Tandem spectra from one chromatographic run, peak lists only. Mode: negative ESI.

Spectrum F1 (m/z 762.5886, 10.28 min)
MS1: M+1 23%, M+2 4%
very strong (50-100%): 78.959; 168.043
strong (20-50%): 688.551
medium (5-20%): 169.047
weak (0-5%): 59.013; 122.985

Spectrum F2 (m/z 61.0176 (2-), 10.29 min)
very strong (50-100%): 61.018

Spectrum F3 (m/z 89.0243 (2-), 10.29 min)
very strong (50-100%): 89.024
weak (0-5%): 51.133; 56.506; 63.282; 71.013; 74.058; 80.200; 87.009; 92.477; 108.409

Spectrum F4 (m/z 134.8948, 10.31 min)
very strong (50-100%): 134.895
weak (0-5%): 99.926

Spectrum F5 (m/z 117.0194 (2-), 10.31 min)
very strong (50-100%): 73.029
strong (20-50%): 117.019
medium (5-20%): 99.009; 99.926

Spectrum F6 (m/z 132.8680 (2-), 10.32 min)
very strong (50-100%): 132.868
weak (0-5%): 75.008; 115.004

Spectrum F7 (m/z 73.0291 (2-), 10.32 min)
very strong (50-100%): 73.029
medium (5-20%): 55.018

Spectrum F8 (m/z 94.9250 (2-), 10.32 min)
very strong (50-100%): 79.957; 94.925
weak (0-5%): 76.970; 91.633

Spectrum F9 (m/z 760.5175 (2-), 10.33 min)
very strong (50-100%): 78.959; 152.996; 255.233; 283.264
strong (20-50%): 168.043; 253.217; 281.249
medium (5-20%): 96.970
weak (0-5%): 67.176; 134.986; 171.007; 354.346; 391.226; 409.237; 419.256; 437.269; 686.536

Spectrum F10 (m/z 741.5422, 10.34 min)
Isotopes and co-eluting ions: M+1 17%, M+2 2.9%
very strong (50-100%): 78.959; 168.043
strong (20-50%): 169.047; 689.555
medium (5-20%): 80.963; 170.048
weak (0-5%): 691.559

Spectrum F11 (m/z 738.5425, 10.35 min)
very strong (50-100%): 78.959; 168.043
strong (20-50%): 688.551
medium (5-20%): 169.047

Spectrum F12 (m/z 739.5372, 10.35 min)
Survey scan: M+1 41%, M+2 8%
very strong (50-100%): 78.959; 168.043
medium (5-20%): 687.548; 689.554
weak (0-5%): 169.047; 170.047

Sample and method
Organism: Mus musculus
MS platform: Thermo Exactive Plus Orbitrap
Method: HILIC, negative mode
Material: bone marrow-derived macrophages
Treatment: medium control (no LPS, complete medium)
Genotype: wild type
Time: 9 h
Run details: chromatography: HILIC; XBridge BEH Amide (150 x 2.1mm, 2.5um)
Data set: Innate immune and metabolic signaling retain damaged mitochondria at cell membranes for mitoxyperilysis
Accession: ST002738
